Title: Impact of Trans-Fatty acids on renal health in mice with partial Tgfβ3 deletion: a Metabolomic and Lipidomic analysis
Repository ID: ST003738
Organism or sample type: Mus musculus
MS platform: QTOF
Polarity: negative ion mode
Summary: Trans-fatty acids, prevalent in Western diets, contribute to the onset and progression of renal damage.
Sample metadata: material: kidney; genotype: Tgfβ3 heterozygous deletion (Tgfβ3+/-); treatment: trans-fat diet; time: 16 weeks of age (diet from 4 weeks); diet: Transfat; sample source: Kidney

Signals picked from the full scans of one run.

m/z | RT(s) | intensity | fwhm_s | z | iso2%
725.122 | 607 | 1.3e3 | 185 | - | -
858.595 | 609 | 1.8e3 | 15 | 1 | -
558.233 | 609 | 1.6e3 | 13 | 1 | 65
549.338 | 609 | 1.2e3 | 13 | - | -
972.588 | 610 | 2.2e3 | 13 | 1 | 21
957.511 | 611 | 1.5e3 | 14 | 1 | -
281.966 | 612 | 1.1e3 | 53 | - | -
386.982 | 612 | 1.0e3 | 56 | - | -
218.885 | 613 | 1.0e3 | 104 | - | -
156.997 | 615 | 9.4e2 | 59 | - | -
799.141 | 616 | 1.6e3 | 185 | - | -
180.917 | 616 | 1.5e3 | 286 | - | -
252.997 | 617 | 3.2e3 | 244 | - | -
1086.677 | 618 | 1.5e3 | 12 | 1 | -
176.953 | 619 | 1.0e3 | 14 | - | -
456.009 | 619 | 8.7e2 | 131 | - | -
353.202 | 622 | 2.4e3 | 1059 | - | -
283.008 | 622 | 9.1e2 | 66 | - | -
503.067 | 623 | 1.4e3 | 200 | - | -
521.992 | 625 | 2.7e3 | 245 | - | -
129.976 | 625 | 2.0e3 | 298 | - | -
262.859 | 625 | 1.3e3 | 191 | - | -
225.916 | 626 | 1.5e3 | 167 | - | -
294.182 | 626 | 1.0e3 | 192 | - | -
281.968 | 627 | 1.0e3 | 15 | - | -
671.030 | 628 | 9.9e2 | 252 | - | -
365.922 | 628 | 9.1e2 | 42 | - | -
369.012 | 629 | 9.2e2 | 115 | - | -
248.963 | 630 | 1.7e3 | 226 | - | -
237.020 | 630 | 1.1e3 | 17 | - | -
188.948 | 630 | 9.5e2 | 32 | - | -
152.897 | 630 | 9.0e2 | 84 | - | -
151.894 | 631 | 9.5e2 | 66 | - | -
256.935 | 632 | 1.7e3 | 62 | - | -
258.915 | 632 | 9.1e2 | 63 | - | -
800.136 | 633 | 1.2e3 | 207 | - | -
820.064 | 634 | 1.9e3 | 245 | - | -
1084.662 | 634 | 1.5e3 | 14 | 1 | 42
429.048 | 635 | 2.5e3 | 165 | - | -
383.353 | 635 | 8.8e2 | 34 | - | -
1038.657 | 636 | 1.5e3 | 14 | 1 | -
201.896 | 639 | 9.7e2 | 204 | - | -
1225.743 | 640 | 2.2e3 | 11 | 1 | 30
522.993 | 640 | 1.3e3 | 244 | - | -
1271.747 | 640 | 1.2e3 | 12 | 1 | -
365.921 | 643 | 9.0e2 | 12 | - | -
160.975 | 643 | 8.9e2 | 11 | - | -
357.027 | 644 | 1.6e3 | 173 | - | -
651.104 | 646 | 1.1e3 | 186 | - | -
821.064 | 647 | 1.1e3 | 250 | - | -
255.233 | 647 | 8.6e2 | 53 | - | -
794.509 | 649 | 3.1e3 | 15 | 1 | 24
804.071 | 649 | 9.4e2 | 184 | - | -
198.892 | 650 | 8.6e2 | 99 | - | -
876.605 | 652 | 2.9e3 | 12 | 1 | 22
742.548 | 652 | 2.1e3 | 16 | 1 | -
990.598 | 653 | 1.2e3 | 10 | 1 | -
281.967 | 654 | 1.0e3 | 44 | - | -
449.971 | 655 | 2.1e3 | 170 | - | -
720.538 | 655 | 1.4e3 | 23 | - | -
746.045 | 655 | 1.2e3 | 255 | - | -
773.142 | 655 | 8.7e2 | 156 | - | -
743.486 | 657 | 1.0e3 | 43 | - | -
719.534 | 658 | 2.7e3 | 25 | - | -
263.868 | 658 | 1.1e3 | 30 | - | -
745.048 | 659 | 1.3e3 | 217 | - | -
241.058 | 659 | 8.7e2 | 62 | - | -
819.067 | 660 | 1.6e3 | 252 | - | -
194.923 | 660 | 1.2e3 | 162 | - | -
97.932 | 660 | 8.7e2 | 208 | - | -
352.859 | 661 | 2.4e3 | 75 | - | -
494.878 | 661 | 9.4e2 | 37 | - | -
310.931 | 662 | 1.5e3 | 241 | - | -
221.975 | 663 | 9.2e2 | 20 | - | -
1022.662 | 667 | 3.0e3 | 13 | 1 | 28
1136.654 | 667 | 1.3e3 | 13 | 1 | -
403.049 | 667 | 1.3e3 | 180 | - | -
131.951 | 667 | 1.1e3 | 31 | - | -
596.010 | 670 | 2.2e3 | 250 | - | -
818.066 | 670 | 2.2e3 | 252 | - | -
258.918 | 672 | 8.9e2 | 11 | - | -
371.959 | 673 | 9.5e2 | 93 | - | -
430.048 | 675 | 1.0e3 | 184 | - | -
865.502 | 678 | 2.1e3 | 17 | 1 | -
846.500 | 680 | 2.3e3 | 14 | 1 | -
960.533 | 681 | 1.4e3 | 11 | 1 | -
196.920 | 681 | 9.0e2 | 49 | - | -
172.867 | 682 | 9.9e2 | 136 | - | -
1042.591 | 682 | 9.7e2 | 13 | - | -
294.181 | 682 | 8.6e2 | 6 | - | -
685.529 | 683 | 2.8e3 | 31 | 1 | -
860.611 | 683 | 2.2e3 | 15 | 1 | -
256.952 | 683 | 1.1e3 | 47 | - | -
896.586 | 683 | 9.3e2 | 13 | 1 | -
959.527 | 684 | 1.7e3 | 13 | - | -
747.045 | 684 | 8.7e2 | 177 | - | -
890.473 | 685 | 1.3e3 | 39 | - | -
814.540 | 687 | 2.2e3 | 36 | - | -
117.931 | 687 | 1.3e3 | 138 | - | -
891.477 | 687 | 1.2e3 | 38 | - | -
311.962 | 687 | 1.2e3 | 234 | - | -
841.502 | 688 | 2.2e3 | 22 | 1 | -
377.948 | 689 | 9.8e2 | 245 | - | -
170.871 | 689 | 9.6e2 | 58 | - | -
760.559 | 690 | 1.5e3 | 14 | 1 | -
402.976 | 690 | 1.1e3 | 206 | - | -
714.552 | 690 | 1.0e3 | 12 | - | -
881.524 | 691 | 1.4e3 | 31 | 1 | -
672.027 | 691 | 1.2e3 | 176 | - | -
131.897 | 691 | 9.8e2 | 46 | - | -
748.559 | 693 | 1.3e3 | 41 | - | -
770.506 | 694 | 2.3e3 | 58 | - | -
794.506 | 695 | 1.6e3 | 40 | - | -
554.480 | 695 | 1.1e3 | 12 | - | -
327.961 | 696 | 8.8e2 | 31 | - | -
793.502 | 698 | 3.0e3 | 41 | - | -
265.972 | 698 | 2.2e3 | 288 | - | -
374.955 | 700 | 3.2e3 | 164 | - | -
156.997 | 700 | 1.0e3 | 41 | - | -
426.891 | 701 | 9.0e2 | 81 | - | -
625.107 | 701 | 8.9e2 | 199 | - | -
394.891 | 702 | 1.4e3 | 128 | - | -
386.983 | 702 | 1.1e3 | 210 | - | -
193.030 | 702 | 9.8e2 | 200 | - | -
258.915 | 703 | 9.4e2 | 18 | - | -
288.936 | 704 | 1.4e3 | 361 | - | -
211.917 | 705 | 8.8e2 | 82 | - | -
765.575 | 706 | 1.5e3 | 23 | 1 | -
443.830 | 706 | 1.1e3 | 253 | - | -
121.029 | 706 | 8.7e2 | 11 | - | -
162.839 | 707 | 1.1e3 | 106 | - | -
879.088 | 707 | 9.7e2 | 213 | - | -
430.007 | 709 | 1.8e3 | 252 | - | -
880.085 | 709 | 1.0e3 | 189 | - | -
420.844 | 711 | 1.8e3 | 248 | - | -
292.983 | 711 | 9.6e2 | 5 | - | -
256.935 | 713 | 1.8e3 | 83 | - | -
465.921 | 713 | 1.2e3 | 244 | - | -
291.901 | 714 | 9.7e2 | 19 | - | -
118.941 | 715 | 9.4e2 | 35 | - | -
330.953 | 716 | 2.3e3 | 166 | - | -
763.560 | 716 | 1.9e3 | 27 | 1 | -
523.989 | 716 | 1.5e3 | 160 | - | -
221.975 | 716 | 1.1e3 | 7 | - | -
114.948 | 718 | 1.0e3 | 44 | - | -
120.938 | 720 | 9.4e2 | 40 | - | -
225.006 | 721 | 1.1e3 | 113 | - | -
878.088 | 722 | 1.2e3 | 219 | - | -
331.954 | 722 | 8.8e2 | 40 | - | -
855.501 | 723 | 1.1e3 | 19 | - | -
235.926 | 726 | 2.8e3 | 189 | - | -
248.963 | 726 | 2.1e3 | 136 | - | -
189.932 | 726 | 9.2e2 | 79 | - | -
281.967 | 726 | 8.9e2 | 32 | - | -
932.632 | 726 | 8.6e2 | 17 | - | -
608.039 | 728 | 1.4e3 | 282 | - | -
698.556 | 728 | 1.1e3 | 11 | - | -
378.919 | 729 | 1.2e3 | 149 | - | -
300.937 | 729 | 1.0e3 | 145 | - | -
745.502 | 730 | 2.0e3 | 32 | - | -
131.951 | 730 | 1.1e3 | 48 | - | -
327.957 | 730 | 8.9e2 | 26 | - | -
448.976 | 731 | 1.8e3 | 168 | - | -
597.485 | 731 | 1.1e3 | 19 | - | -
451.969 | 731 | 1.0e3 | 218 | - | -
329.958 | 732 | 1.4e3 | 165 | - | -
144.942 | 732 | 8.9e2 | 26 | - | -
256.935 | 733 | 2.0e3 | 103 | - | -
534.490 | 733 | 1.8e3 | 16 | 1 | -
570.466 | 733 | 1.4e3 | 11 | - | -
365.922 | 733 | 9.9e2 | 95 | - | -
669.383 | 734 | 1.9e3 | 15 | 1 | 42
121.029 | 734 | 1.0e3 | 24 | - | -
406.862 | 735 | 9.3e2 | 344 | - | -
226.966 | 736 | 1.4e3 | 205 | - | -
771.564 | 736 | 1.3e3 | 22 | - | -
316.948 | 736 | 1.3e3 | 111 | - | -
363.928 | 736 | 1.3e3 | 164 | - | -
352.860 | 737 | 2.2e3 | 122 | - | -
110.980 | 739 | 1.6e3 | 14 | - | -
176.951 | 739 | 1.1e3 | 71 | - | -
289.907 | 740 | 1.1e3 | 92 | - | -
301.932 | 741 | 1.6e3 | 241 | - | -
798.528 | 741 | 1.0e3 | 32 | - | -
310.965 | 742 | 1.9e3 | 290 | - | -
598.008 | 742 | 1.4e3 | 227 | - | -
494.878 | 743 | 1.0e3 | 117 | - | -
371.005 | 743 | 9.7e2 | 258 | - | -
340.985 | 744 | 1.4e3 | 190 | - | -
292.980 | 745 | 8.7e2 | 9 | - | -
808.510 | 747 | 1.0e3 | 36 | - | -
339.988 | 748 | 2.4e3 | 257 | - | -
829.500 | 748 | 1.1e3 | 34 | - | -
890.488 | 748 | 9.7e2 | 28 | - | -
830.094 | 749 | 2.2e3 | 292 | - | -
764.555 | 749 | 1.7e3 | 28 | 1 | -
914.469 | 749 | 1.5e3 | 26 | - | -
1028.461 | 749 | 1.1e3 | 29 | - | -
906.538 | 749 | 9.8e2 | 30 | - | -
963.484 | 749 | 9.4e2 | 25 | - | -
